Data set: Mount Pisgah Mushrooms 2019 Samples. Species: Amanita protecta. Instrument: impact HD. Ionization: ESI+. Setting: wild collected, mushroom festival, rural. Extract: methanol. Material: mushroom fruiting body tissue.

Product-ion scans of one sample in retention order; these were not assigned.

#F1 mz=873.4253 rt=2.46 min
{"mz": [439.2130, 438.2102, 437.2068, 420.1985, 419.1959, 402.1873, 401.1850, 383.1737, 365.1623, 354.1650, 353.1618, 275.1466, 274.0784, 256.0669, 238.0551, 208.0422],
 "y": [0.04, 0.22, 1.00, 0.09, 0.42, 0.12, 0.53, 0.08, 0.04, 0.06, 0.34, 0.03, 0.03, 0.05, 0.03, 0.05]}

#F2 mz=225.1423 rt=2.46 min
{"mz": [225.1425, 207.1302, 195.1303, 193.1138, 179.1331, 166.1199, 165.1162, 151.0992, 137.0781, 136.0741, 123.0650, 122.0564, 108.0394],
 "y": [0.19, 0.20, 0.04, 0.03, 0.08, 0.09, 1.00, 0.23, 0.03, 0.30, 0.05, 0.03, 0.05]}

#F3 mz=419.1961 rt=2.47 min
{"mz": [353.1601, 258.1186, 256.0654, 238.0544, 214.1257, 213.1127, 212.1100, 208.0411, 194.0617, 192.0455, 176.0487, 168.1169, 148.0518, 146.0939, 142.0242, 130.0235, 100.0825, 96.9991],
 "y": [0.27, 1.00, 0.15, 0.25, 0.26, 0.17, 0.93, 0.88, 0.28, 0.23, 0.16, 0.34, 0.18, 0.21, 0.21, 0.42, 0.26, 0.17]}

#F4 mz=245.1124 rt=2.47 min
{"mz": [245.1122, 227.1004, 199.1029, 186.0901, 185.0868, 159.0689, 146.0356, 144.0559],
 "y": [0.06, 0.15, 0.04, 0.11, 1.00, 0.03, 0.04, 0.03]}

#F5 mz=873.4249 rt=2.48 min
{"mz": [439.2123, 438.2102, 437.2069, 420.1997, 419.1961, 402.1874, 401.1847, 383.1734, 365.1606, 354.1636, 353.1616, 275.1459, 274.0792, 256.0669, 238.0551, 208.0421, 146.0928],
 "y": [0.04, 0.23, 1.00, 0.10, 0.46, 0.12, 0.60, 0.10, 0.03, 0.09, 0.47, 0.04, 0.04, 0.06, 0.04, 0.07, 0.03]}

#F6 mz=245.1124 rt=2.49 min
{"mz": [245.1126, 227.1005, 199.1035, 186.0901, 185.0867, 168.0587, 159.0685, 146.0357, 132.0548],
 "y": [0.07, 0.16, 0.04, 0.12, 1.00, 0.03, 0.04, 0.04, 0.03]}

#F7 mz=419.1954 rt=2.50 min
{"mz": [367.1769, 353.1619, 293.1039, 258.1187, 222.0586, 214.1253, 213.1098, 212.1114, 208.0414, 194.0598, 180.0447, 178.0639, 176.0493, 162.0323, 149.0506, 148.0518, 130.0241, 100.0830],
 "y": [0.28, 0.27, 0.28, 1.00, 0.37, 0.22, 0.20, 0.83, 0.68, 0.23, 0.20, 0.25, 0.24, 0.21, 0.35, 0.22, 0.31, 0.37]}

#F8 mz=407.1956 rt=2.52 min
{"mz": [371.2079, 353.1975, 324.1878, 323.1853, 258.1183, 230.1216, 226.0529, 212.1096, 210.0933, 208.0418, 196.1138, 180.0453, 164.0844, 164.0486, 162.0320, 130.0240, 100.0825, 86.0650],
 "y": [0.28, 0.24, 0.20, 1.00, 0.43, 0.87, 0.14, 0.77, 0.19, 0.44, 0.24, 0.20, 0.52, 0.17, 0.15, 0.17, 0.17, 0.16]}

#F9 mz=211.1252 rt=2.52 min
{"mz": [211.1260, 194.1165, 193.1134, 165.1163, 152.1037, 151.0990, 122.0564, 111.0757, 110.0515, 109.0475],
 "y": [0.20, 0.04, 0.35, 0.06, 0.08, 1.00, 0.07, 0.04, 0.04, 0.52]}

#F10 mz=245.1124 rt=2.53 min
{"mz": [245.1123, 227.1005, 199.1034, 186.0901, 185.0866, 168.0587, 86.0650],
 "y": [0.05, 0.12, 0.04, 0.12, 1.00, 0.03, 0.04]}

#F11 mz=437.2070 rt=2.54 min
{"mz": [401.1830, 354.1654, 353.1600, 258.1184, 238.0546, 214.1253, 212.1101, 209.0444, 208.0415, 194.0605, 185.0775, 176.0493, 168.1164, 162.0326, 146.0928, 130.0237, 100.0823, 96.9986],
 "y": [0.26, 0.17, 0.55, 0.70, 0.32, 0.19, 0.71, 0.16, 1.00, 0.17, 0.37, 0.19, 0.19, 0.17, 0.23, 0.31, 0.18, 0.16]}

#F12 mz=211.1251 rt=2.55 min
{"mz": [211.1257, 193.1133, 165.1171, 152.1030, 151.0989, 137.0816, 122.0581, 111.0756, 109.0475, 108.0406],
 "y": [0.19, 0.31, 0.06, 0.08, 1.00, 0.03, 0.06, 0.03, 0.30, 0.04]}

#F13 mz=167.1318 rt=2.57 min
{"mz": [167.1319, 124.0720, 123.0646, 109.0477, 97.0461],
 "y": [0.36, 0.49, 1.00, 0.07, 0.07]}

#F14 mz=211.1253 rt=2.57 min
{"mz": [211.1257, 194.1155, 193.1136, 168.0669, 165.1156, 152.1029, 151.0992, 122.0567, 111.0761, 109.0473],
 "y": [0.18, 0.03, 0.34, 0.03, 0.04, 0.08, 1.00, 0.06, 0.04, 0.30]}

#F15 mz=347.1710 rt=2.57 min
{"mz": [258.1178, 213.1152, 212.1097, 204.0467, 185.0784, 184.1120, 170.0938, 157.0408, 156.0422, 146.0938, 142.0613, 142.0252, 130.0237, 128.0440, 114.0270, 100.0825, 96.0150, 84.0130],
 "y": [0.35, 0.13, 0.75, 0.32, 0.13, 0.16, 0.17, 0.14, 0.84, 0.29, 0.13, 1.00, 0.44, 0.46, 0.74, 0.83, 0.18, 0.19]}

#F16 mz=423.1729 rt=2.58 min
{"mz": [405.1612, 293.1030, 264.1096, 261.1115, 222.0584, 213.1049, 212.1094, 184.0738, 184.0547, 180.0443, 178.0650, 149.0502, 142.0615, 132.0219, 131.0380, 126.0284, 103.0096, 102.0085],
 "y": [0.39, 0.56, 0.10, 0.12, 0.20, 0.13, 0.13, 0.10, 0.10, 0.27, 0.10, 1.00, 0.10, 0.19, 0.13, 0.21, 0.10, 0.11]}

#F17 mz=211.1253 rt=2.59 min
{"mz": [211.1256, 193.1134, 168.0666, 165.1160, 154.0493, 152.1026, 151.0991, 122.0570, 111.0743, 109.0476, 108.0400, 95.0295],
 "y": [0.19, 0.32, 0.03, 0.05, 0.03, 0.10, 1.00, 0.09, 0.03, 0.33, 0.05, 0.04]}

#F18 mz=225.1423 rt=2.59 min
{"mz": [225.1425, 209.1453, 208.1333, 207.1303, 199.0672, 193.1137, 181.0554, 179.1330, 165.1167, 153.1145, 152.1039, 151.0998, 137.0820, 136.0738, 123.0641, 109.0479, 96.0380, 95.0298],
 "y": [0.47, 0.06, 0.11, 1.00, 0.05, 0.15, 0.07, 0.40, 0.13, 0.08, 0.07, 0.61, 0.05, 0.12, 0.08, 0.20, 0.34, 0.21]}

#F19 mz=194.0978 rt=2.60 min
{"mz": [183.0920, 176.0852, 165.0802, 158.0730, 153.1151, 151.0977, 149.0798, 143.0490, 127.0060, 123.0655, 120.0547, 108.0518, 107.0434, 106.0366, 96.0376, 95.0313, 91.0237, 87.0126],
 "y": [1.00, 0.08, 0.42, 0.12, 0.21, 0.09, 0.08, 0.08, 0.07, 0.07, 0.13, 0.44, 0.30, 0.16, 0.08, 0.12, 0.19, 0.14]}

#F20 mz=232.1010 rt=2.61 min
{"mz": [213.0825, 196.1128, 172.1109, 172.0736, 171.0695, 157.0536, 154.0989, 154.0634, 144.0199, 130.0394, 127.0058, 125.0688, 103.0256, 100.9941, 100.0096, 86.0651, 72.9945, 72.0475],
 "y": [0.14, 0.08, 0.09, 0.16, 1.00, 0.09, 0.24, 0.16, 0.09, 0.29, 0.14, 0.07, 0.09, 0.46, 0.38, 0.40, 0.09, 0.09]}

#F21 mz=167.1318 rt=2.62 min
{"mz": [167.1318, 165.1170, 152.1077, 151.0992, 137.0830, 125.0791, 124.0730, 123.0650, 110.0527, 109.0473, 96.0374, 95.0295, 84.0492],
 "y": [0.69, 0.03, 0.10, 0.11, 0.05, 0.11, 1.00, 0.09, 0.03, 0.65, 0.04, 0.11, 0.05]}

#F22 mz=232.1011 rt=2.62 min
{"mz": [213.0839, 199.0678, 185.0854, 172.0738, 171.0701, 158.0559, 157.0536, 154.0992, 153.0665, 132.0547, 131.0453, 130.0394, 127.0052, 125.0691, 103.0245, 100.9942, 91.0233, 86.0657],
 "y": [0.17, 0.15, 0.04, 0.14, 1.00, 0.06, 0.52, 0.07, 0.03, 0.06, 0.04, 0.22, 0.12, 0.04, 0.14, 0.04, 0.04, 0.05]}

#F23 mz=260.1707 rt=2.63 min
{"mz": [260.1702, 220.1019, 201.0924, 200.1055, 199.1031, 194.0968, 172.0543, 168.0601, 158.0608, 152.0832, 144.0764, 144.0544, 124.9734, 120.0551, 91.0225, 86.0648, 86.0015, 84.9968],
 "y": [0.07, 0.04, 0.11, 0.04, 0.21, 0.04, 0.04, 0.06, 0.05, 0.09, 0.10, 0.04, 0.04, 0.04, 0.04, 0.05, 0.06, 1.00]}

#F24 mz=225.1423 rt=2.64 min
{"mz": [225.1421, 207.1306, 179.1334, 166.1200, 165.1162, 122.0571, 109.0478],
 "y": [0.06, 0.16, 0.07, 0.09, 1.00, 0.22, 0.05]}

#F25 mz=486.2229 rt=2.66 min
{"mz": [484.2337, 444.2304, 443.2354, 442.2314, 383.1536, 269.1224, 268.1006, 239.0709, 223.1272, 187.0766, 186.0809, 185.0775, 184.0525, 142.0622, 127.0061, 125.9982, 86.0643],
 "y": [0.04, 0.04, 0.06, 0.25, 0.05, 0.04, 0.08, 0.05, 0.05, 0.05, 0.16, 1.00, 0.45, 0.03, 0.07, 0.06, 0.04]}

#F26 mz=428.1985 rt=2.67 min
{"mz": [428.1980, 410.1867, 245.1219, 185.0557, 184.0528, 124.9734, 104.0781, 86.0651],
 "y": [0.12, 0.04, 0.05, 0.06, 1.00, 0.08, 0.24, 0.07]}

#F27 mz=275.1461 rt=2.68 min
{"mz": [273.1442, 260.1493, 258.1199, 214.1234, 212.1106, 201.1197, 184.1122, 172.0546, 170.0388, 146.0938, 130.0233, 128.0079, 120.0535, 101.0861, 100.0826, 84.9970, 84.0125, 83.0541],
 "y": [0.06, 0.13, 0.04, 0.04, 0.13, 0.04, 0.10, 0.08, 0.05, 0.11, 0.11, 0.06, 0.08, 0.06, 1.00, 0.12, 0.32, 0.05]}

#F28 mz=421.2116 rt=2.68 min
{"mz": [419.1875, 367.1796, 362.2606, 258.1185, 240.0696, 222.0579, 214.1247, 213.1067, 212.1089, 186.0839, 184.0544, 178.0663, 176.0487, 146.0925, 130.0242, 114.0260, 100.0820, 95.0196],
 "y": [0.28, 0.40, 0.48, 0.68, 0.32, 1.00, 0.25, 0.44, 0.83, 0.24, 0.25, 0.59, 0.32, 0.30, 0.36, 0.29, 0.37, 0.39]}

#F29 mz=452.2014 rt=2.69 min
{"mz": [392.1090, 391.1051, 272.1354, 267.1059, 256.0777, 226.1280, 222.0585, 220.1186, 199.0523, 181.0399, 153.0421, 146.9574, 146.0400, 145.0367, 130.0242, 127.0236, 104.0781, 99.0255],
 "y": [0.10, 0.50, 0.12, 0.10, 0.12, 0.10, 0.15, 0.09, 0.29, 0.15, 0.15, 0.09, 0.09, 1.00, 0.17, 0.10, 0.15, 0.31]}

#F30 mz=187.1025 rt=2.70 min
{"mz": [187.1023, 173.0796, 172.0775, 171.0699, 157.0511, 146.0528, 145.0515, 144.0564, 144.0192, 130.0404, 118.0372, 117.0292, 91.0236],
 "y": [0.65, 0.04, 0.45, 1.00, 0.03, 0.04, 0.43, 0.04, 0.03, 0.03, 0.47, 0.06, 0.17]}

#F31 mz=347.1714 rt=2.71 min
{"mz": [258.1180, 213.1124, 212.1093, 184.1123, 171.0729, 170.0228, 156.0429, 146.0938, 144.0559, 142.0254, 130.0240, 128.0444, 114.0271, 100.0822, 98.0302, 96.0135, 86.0653, 84.0125],
 "y": [0.34, 0.12, 0.76, 0.11, 0.08, 0.08, 0.77, 0.14, 0.15, 1.00, 0.38, 0.41, 0.74, 0.57, 0.17, 0.22, 0.10, 0.23]}

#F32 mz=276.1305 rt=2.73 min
{"mz": [230.1196, 215.1282, 212.1087, 184.1118, 172.0907, 155.1023, 154.0995, 146.0934, 130.0380, 130.0229, 120.0534, 103.0245, 101.0861, 100.0824, 86.0647, 84.9968, 84.0126, 83.0538],
 "y": [0.03, 0.08, 0.06, 0.08, 0.05, 0.04, 0.05, 0.11, 0.05, 0.07, 0.28, 0.04, 0.06, 1.00, 0.04, 0.28, 0.11, 0.05]}

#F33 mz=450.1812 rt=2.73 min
{"mz": [419.0811, 392.1113, 391.1049, 367.1770, 272.1339, 267.1053, 226.1257, 222.0586, 199.0526, 181.0401, 153.0418, 146.9577, 145.0367, 144.0414, 130.0236, 127.0238, 104.0779, 99.0253],
 "y": [0.14, 0.15, 1.00, 0.13, 0.20, 0.15, 0.13, 0.22, 0.29, 0.10, 0.14, 0.18, 0.82, 0.11, 0.16, 0.09, 0.25, 0.29]}

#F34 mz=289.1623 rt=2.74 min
{"mz": [272.1327, 228.1420, 226.1267, 212.1094, 203.0463, 184.1119, 168.1154, 166.1012, 158.0373, 155.9877, 146.0932, 144.0410, 130.0390, 116.0431, 108.0159, 100.0827, 92.0189, 84.0127],
 "y": [0.09, 0.26, 0.16, 0.11, 0.07, 0.10, 0.18, 0.05, 0.15, 0.11, 0.19, 0.39, 0.07, 0.10, 0.16, 1.00, 0.09, 0.69]}

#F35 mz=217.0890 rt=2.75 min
{"mz": [217.0891, 199.0702, 185.0869, 173.0596, 171.0708, 156.0515, 155.0470, 137.0339, 127.0488, 123.0537, 118.0377, 113.0318, 111.0159, 101.0301, 99.0145, 95.0549, 91.0239, 83.0173],
 "y": [0.11, 0.05, 0.42, 0.45, 0.10, 0.06, 1.00, 0.07, 0.21, 0.15, 0.20, 0.22, 0.70, 0.15, 0.10, 0.06, 0.10, 0.42]}

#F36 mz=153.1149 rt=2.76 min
{"mz": [153.1151, 110.0548, 109.0476, 97.0423, 96.0382, 95.0302, 83.0289],
 "y": [1.00, 0.04, 0.24, 0.05, 0.89, 0.32, 0.04]}

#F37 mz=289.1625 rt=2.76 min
{"mz": [275.1964, 243.1320, 229.0784, 228.1406, 228.0574, 218.1363, 212.1085, 183.0714, 158.0375, 157.0540, 155.9878, 146.0361, 144.0414, 130.0383, 108.0158, 100.0825, 92.0193, 84.0129],
 "y": [0.14, 0.16, 0.15, 0.20, 0.14, 0.23, 0.14, 0.18, 0.25, 0.16, 0.43, 0.14, 0.40, 0.16, 0.81, 1.00, 0.35, 0.62]}

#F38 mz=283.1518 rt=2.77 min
{"mz": [283.1520, 281.1723, 265.1405, 253.1379, 248.1317, 247.1284, 237.1434, 235.1274, 223.1264, 219.1311, 205.1150, 177.1175, 155.9881, 137.0455, 135.0305, 108.0160, 95.0310, 92.0191],
 "y": [0.43, 0.17, 0.43, 0.12, 0.13, 1.00, 0.12, 0.18, 0.14, 0.18, 0.18, 0.53, 0.55, 0.41, 0.14, 0.62, 0.11, 0.47]}

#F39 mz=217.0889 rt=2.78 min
{"mz": [217.0886, 199.0682, 190.1142, 185.0867, 173.0591, 172.0715, 171.0700, 170.0364, 156.0510, 155.0468, 137.0342, 127.0491, 113.0316, 111.0162, 101.0304, 99.0145, 93.0388, 83.0172],
 "y": [0.09, 0.07, 0.03, 0.04, 0.49, 0.05, 0.24, 0.04, 0.07, 1.00, 0.06, 0.18, 0.22, 0.62, 0.19, 0.10, 0.04, 0.34]}

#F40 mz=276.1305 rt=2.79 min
{"mz": [261.0615, 212.1080, 186.1061, 184.1114, 184.0541, 146.0930, 130.0249, 120.0538, 101.0865, 100.9945, 100.0824, 91.0233, 84.9970, 84.0127, 83.0537],
 "y": [0.03, 0.05, 0.04, 0.09, 0.04, 0.12, 0.05, 0.06, 0.05, 0.05, 1.00, 0.04, 0.23, 0.10, 0.07]}

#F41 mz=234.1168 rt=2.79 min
{"mz": [217.0891, 199.0781, 174.0627, 173.0592, 156.0499, 155.0468, 129.0290, 127.0488, 113.0319, 111.0157, 101.0304, 99.0148, 83.0174],
 "y": [0.27, 0.03, 0.05, 0.76, 0.07, 1.00, 0.04, 0.08, 0.07, 0.58, 0.14, 0.03, 0.18]}

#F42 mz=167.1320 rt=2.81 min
{"mz": [167.1321, 124.0730, 123.0652, 111.0581, 110.0556, 109.0481, 97.0462, 95.0303],
 "y": [0.87, 0.03, 0.14, 0.06, 1.00, 0.07, 0.08, 0.21]}

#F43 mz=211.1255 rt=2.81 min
{"mz": [211.1254, 197.1086, 193.1134, 179.0966, 165.1159, 152.1039, 151.0991, 135.0679, 111.0761, 95.0301],
 "y": [0.06, 0.18, 0.29, 0.11, 0.08, 0.05, 1.00, 0.03, 0.04, 0.13]}

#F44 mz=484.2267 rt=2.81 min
{"mz": [484.2266, 466.2120, 186.0845, 185.0773, 185.0561, 184.0528, 127.0064, 124.9737, 104.0783, 86.0653],
 "y": [0.16, 0.03, 0.06, 0.13, 0.06, 1.00, 0.03, 0.06, 0.18, 0.06]}

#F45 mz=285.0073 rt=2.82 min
{"mz": [283.1879, 283.1493, 265.1781, 265.1405, 233.1112, 223.1270, 205.1147, 156.9903, 155.9882, 149.0470, 137.0826, 129.9906, 110.0316, 109.0187, 108.0159, 93.0216, 92.0189, 65.0034],
 "y": [0.04, 0.04, 0.03, 0.05, 0.06, 0.04, 0.18, 0.05, 0.89, 0.09, 0.03, 0.11, 0.06, 0.05, 1.00, 0.03, 0.71, 0.04]}

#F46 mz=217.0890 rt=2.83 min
{"mz": [173.0593, 171.9989, 171.0697, 170.0371, 158.0609, 157.0530, 156.0500, 155.0470, 137.0351, 130.0390, 127.0486, 118.0380, 113.0327, 111.0161, 101.0305, 99.0141, 91.0235, 83.0173],
 "y": [0.36, 0.06, 0.46, 0.06, 0.30, 0.11, 0.09, 1.00, 0.08, 0.10, 0.15, 0.21, 0.17, 0.67, 0.23, 0.10, 0.07, 0.41]}

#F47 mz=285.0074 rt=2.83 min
{"mz": [283.1879, 283.1509, 265.1755, 265.1392, 247.1287, 223.1270, 214.1263, 205.1144, 177.1168, 167.0596, 155.9882, 154.0983, 149.0469, 129.9902, 121.0484, 110.0315, 108.0159, 92.0190],
 "y": [0.12, 0.18, 0.07, 0.19, 0.19, 0.15, 0.06, 0.24, 0.06, 0.18, 0.75, 0.06, 0.58, 0.08, 0.10, 0.08, 1.00, 0.74]}

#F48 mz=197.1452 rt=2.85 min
{"mz": [197.1452, 195.1291, 179.1329, 169.0567, 153.1164, 151.0992, 149.0839, 139.0363, 138.0893, 138.0549, 135.0663, 122.0563, 121.0491, 110.0321, 109.0476, 96.0374, 95.0301, 91.0237],
 "y": [0.09, 0.04, 0.64, 0.04, 0.06, 0.09, 0.04, 0.04, 0.04, 0.03, 0.07, 0.07, 0.07, 0.03, 0.14, 0.30, 1.00, 0.05]}

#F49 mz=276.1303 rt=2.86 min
{"mz": [230.1208, 184.1117, 146.0933, 130.0225, 127.0056, 101.0858, 100.0826, 84.9970, 84.0130, 83.0539],
 "y": [0.03, 0.06, 0.11, 0.03, 0.03, 0.08, 1.00, 0.34, 0.08, 0.07]}

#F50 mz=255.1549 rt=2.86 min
{"mz": [253.1753, 237.1435, 235.1643, 223.1257, 219.1317, 207.1299, 194.0970, 177.1177, 163.1030, 153.0426, 152.0833, 149.0469, 148.0875, 135.0664, 135.0297, 121.0492, 107.0316, 95.0295],
 "y": [0.27, 0.73, 0.16, 0.16, 0.85, 0.58, 0.26, 0.58, 0.15, 0.23, 0.42, 0.36, 0.18, 0.15, 1.00, 0.21, 0.42, 0.16]}

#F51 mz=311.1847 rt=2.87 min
{"mz": [311.1850, 294.1765, 293.1736, 275.1623, 265.1786, 252.1639, 251.1602, 225.1422, 221.1482, 208.1331, 207.1307, 179.1333, 166.1192, 165.1164, 155.0835, 120.0538, 109.0728, 87.0127],
 "y": [1.00, 0.08, 0.46, 0.03, 0.03, 0.12, 0.88, 0.09, 0.08, 0.03, 0.24, 0.03, 0.06, 0.50, 0.05, 0.10, 0.04, 0.07]}

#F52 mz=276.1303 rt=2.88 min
{"mz": [230.1214, 184.1123, 146.0930, 101.0861, 100.0825, 84.9970, 83.0541],
 "y": [0.03, 0.07, 0.11, 0.06, 1.00, 0.36, 0.06]}

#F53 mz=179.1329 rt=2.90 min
{"mz": [179.1332, 165.1177, 151.0978, 144.0215, 139.0955, 138.0907, 137.0821, 136.0749, 135.0661, 123.0633, 122.0567, 121.0507, 118.0365, 109.0482, 108.0400, 96.0389, 95.0264, 94.0219],
 "y": [1.00, 0.02, 0.03, 0.02, 0.02, 0.07, 0.02, 0.02, 0.11, 0.10, 0.52, 0.05, 0.02, 0.10, 0.02, 0.02, 0.03, 0.17]}

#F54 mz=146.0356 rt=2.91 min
{"mz": [119.0411, 118.0375, 117.0299, 92.0273, 91.0235, 90.0157, 89.0074, 65.0044],
 "y": [0.05, 0.78, 0.65, 0.06, 1.00, 0.06, 0.05, 0.04]}

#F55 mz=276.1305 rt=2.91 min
{"mz": [274.1516, 192.1031, 157.0662, 146.0920, 142.0619, 133.0738, 127.0070, 120.0526, 114.0644, 105.0408, 100.0825, 97.0346, 87.0490, 86.0658, 84.9966, 84.0131, 83.0549, 82.0328],
 "y": [0.06, 0.09, 0.06, 0.16, 0.42, 0.05, 0.07, 0.06, 0.05, 0.06, 1.00, 0.07, 0.06, 0.07, 0.31, 0.13, 0.07, 0.16]}

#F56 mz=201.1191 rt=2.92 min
{"mz": [201.1195, 185.0861, 173.0813, 172.0771, 171.0699, 145.0518, 118.0378, 117.0307, 91.0237],
 "y": [0.53, 0.03, 0.04, 0.48, 1.00, 0.18, 0.20, 0.03, 0.06]}

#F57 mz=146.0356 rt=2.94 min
{"mz": [119.0411, 118.0375, 117.0299, 92.0270, 91.0237, 90.0155],
 "y": [0.06, 0.65, 0.60, 0.08, 1.00, 0.06]}

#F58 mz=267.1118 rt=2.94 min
{"mz": [265.1771, 251.1601, 237.1440, 233.1483, 223.1043, 221.1486, 209.1463, 191.1336, 167.0585, 165.1171, 151.0995, 149.0477, 136.0366, 130.0400, 120.9690, 109.0482, 102.9567, 69.0359],
 "y": [0.65, 0.72, 0.38, 0.79, 0.34, 0.28, 0.44, 0.57, 0.29, 0.51, 0.36, 0.98, 0.33, 0.32, 0.46, 0.29, 0.33, 1.00]}

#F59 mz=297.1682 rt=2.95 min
{"mz": [297.1685, 295.1888, 295.1428, 281.1708, 279.1927, 279.1569, 277.1769, 277.1419, 261.1818, 261.1449, 249.1453, 237.1438, 219.1310, 191.1341, 163.0634, 151.0997, 135.0307, 123.0648],
 "y": [1.00, 0.23, 0.15, 0.17, 0.60, 0.69, 0.16, 0.15, 0.23, 0.90, 0.21, 0.41, 0.19, 0.32, 0.17, 0.25, 0.20, 0.22]}

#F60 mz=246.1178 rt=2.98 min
{"mz": [200.1096, 182.0969, 167.0842, 159.0608, 146.0939, 139.0868, 121.0748, 115.0115, 102.0620, 101.0857, 100.9938, 100.0826, 100.0099, 86.0650, 84.0492, 83.0541, 72.9953],
 "y": [0.08, 0.19, 0.11, 0.04, 0.06, 0.07, 0.03, 0.05, 0.05, 0.06, 0.41, 1.00, 0.32, 0.03, 0.04, 0.13, 0.08]}

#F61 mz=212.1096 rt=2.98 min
{"mz": [193.1505, 184.1109, 166.1015, 163.1018, 152.0839, 151.0990, 124.0716, 123.0652, 114.0269, 112.0588, 109.0477, 104.0197, 96.0144, 95.0320, 93.0399, 84.0123, 79.0213, 70.0313],
 "y": [0.29, 0.08, 0.09, 0.07, 0.06, 0.14, 0.21, 0.56, 0.15, 0.14, 0.06, 0.06, 0.10, 0.06, 0.06, 0.18, 0.07, 1.00]}

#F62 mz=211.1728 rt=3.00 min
{"mz": [209.1448, 199.9946, 198.0142, 193.1500, 192.0811, 182.9914, 152.9771, 152.0231, 151.0988, 151.0150, 136.9982, 123.0640, 122.0316, 112.0595, 109.0471, 95.0304, 84.0123, 70.0314],
 "y": [0.08, 0.17, 0.24, 0.15, 0.09, 0.14, 0.10, 0.46, 0.28, 0.22, 0.08, 0.12, 0.10, 0.13, 0.15, 0.17, 0.11, 1.00]}

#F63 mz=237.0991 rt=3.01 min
{"mz": [235.2009, 235.0815, 221.1475, 207.1312, 193.1505, 192.0818, 179.1331, 165.1161, 153.1164, 137.0217, 123.0654, 122.0584, 119.0575, 109.0471, 96.0376, 95.0561, 95.0297, 69.0363],
 "y": [0.09, 0.22, 0.67, 0.26, 0.18, 0.24, 1.00, 0.81, 0.08, 0.09, 0.18, 0.23, 0.07, 0.10, 0.12, 0.09, 0.20, 0.17]}

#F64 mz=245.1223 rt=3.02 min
{"mz": [186.0891, 185.0595, 168.0788, 146.0930, 146.0352, 125.0685, 115.0111, 107.0563, 100.9938, 100.0092, 97.0715, 91.0232, 87.0670, 86.0648, 83.0543, 81.0377, 79.0215, 72.9955],
 "y": [0.10, 0.11, 0.34, 0.10, 0.10, 0.17, 0.27, 0.19, 0.63, 0.76, 0.13, 0.13, 0.10, 1.00, 0.14, 0.11, 0.11, 0.16]}

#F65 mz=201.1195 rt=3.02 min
{"mz": [201.1191, 171.0701, 159.0646, 158.0609, 157.0524, 145.0523, 130.0388, 118.0379, 91.0237],
 "y": [0.57, 0.04, 0.09, 1.00, 0.08, 0.06, 0.03, 0.27, 0.05]}

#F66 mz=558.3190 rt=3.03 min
{"mz": [558.3203, 516.3292, 515.3307, 514.3277, 512.3121, 496.3169, 437.2410, 230.0791, 187.0766, 186.0833, 185.0776, 145.0188, 127.0061],
 "y": [0.04, 0.09, 0.34, 1.00, 0.05, 0.04, 0.06, 0.05, 0.03, 0.21, 0.72, 0.05, 0.24]}

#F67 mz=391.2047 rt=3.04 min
{"mz": [369.2083, 187.0747, 186.0843, 185.0776, 184.0527, 127.0061, 125.9980, 124.9735, 104.0779, 86.0652],
 "y": [0.06, 0.03, 0.20, 0.74, 1.00, 0.21, 0.06, 0.07, 0.26, 0.06]}

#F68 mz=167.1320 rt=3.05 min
{"mz": [167.1321, 126.1015, 123.0655, 111.0588, 110.0556, 109.0476, 97.0463, 95.0300],
 "y": [1.00, 0.04, 0.11, 0.06, 0.95, 0.46, 0.07, 0.13]}

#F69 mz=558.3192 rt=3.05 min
{"mz": [558.3184, 516.3295, 515.3306, 514.3279, 512.3120, 453.2350, 437.2411, 230.0787, 187.0784, 186.0835, 185.0776, 145.0186, 127.0060],
 "y": [0.04, 0.09, 0.33, 1.00, 0.06, 0.04, 0.06, 0.04, 0.03, 0.21, 0.72, 0.05, 0.28]}

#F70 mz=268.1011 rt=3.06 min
{"mz": [255.1181, 251.1596, 249.1810, 237.1435, 237.1068, 221.1852, 220.0994, 219.1308, 219.0952, 201.0838, 191.0982, 177.0807, 164.0312, 163.0275, 151.0999, 149.0831, 136.0374, 135.0299],
 "y": [0.37, 0.20, 0.20, 0.13, 0.78, 0.13, 0.17, 0.15, 0.97, 0.15, 0.26, 0.57, 0.16, 1.00, 0.19, 0.42, 0.12, 0.38]}

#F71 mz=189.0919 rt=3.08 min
{"mz": [147.0952, 146.0939, 132.0412, 130.0384, 125.0704, 118.0382, 105.0428, 97.0711, 91.0232, 87.0686, 86.0650, 83.0529, 81.0375, 79.0214],
 "y": [0.03, 0.11, 0.04, 0.05, 0.06, 0.03, 0.03, 0.07, 0.05, 0.15, 1.00, 0.10, 0.03, 0.05]}

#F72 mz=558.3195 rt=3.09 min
{"mz": [558.3216, 516.3293, 515.3302, 514.3277, 512.3118, 496.3175, 453.2360, 437.2404, 230.0793, 187.0779, 186.0839, 185.0777, 184.0534, 145.0184, 127.0063],
 "y": [0.04, 0.10, 0.35, 1.00, 0.09, 0.05, 0.07, 0.07, 0.05, 0.04, 0.21, 0.75, 0.05, 0.06, 0.27]}

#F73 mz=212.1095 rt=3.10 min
{"mz": [185.0866, 184.1129, 179.1333, 171.0690, 166.1002, 152.0830, 138.1028, 114.0269, 100.0821, 96.0140, 86.0289, 84.9971, 84.0125, 83.0536, 82.0319, 81.0372, 79.0205, 68.0152],
 "y": [0.11, 0.42, 0.26, 0.06, 0.51, 0.08, 0.32, 0.63, 0.34, 0.33, 0.17, 0.23, 1.00, 0.27, 0.06, 0.07, 0.06, 0.25]}

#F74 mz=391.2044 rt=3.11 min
{"mz": [369.2085, 187.0779, 186.0837, 185.0775, 184.0527, 127.0058, 125.9975, 124.9734, 104.0780, 86.0653],
 "y": [0.07, 0.03, 0.21, 0.68, 1.00, 0.21, 0.05, 0.07, 0.25, 0.06]}
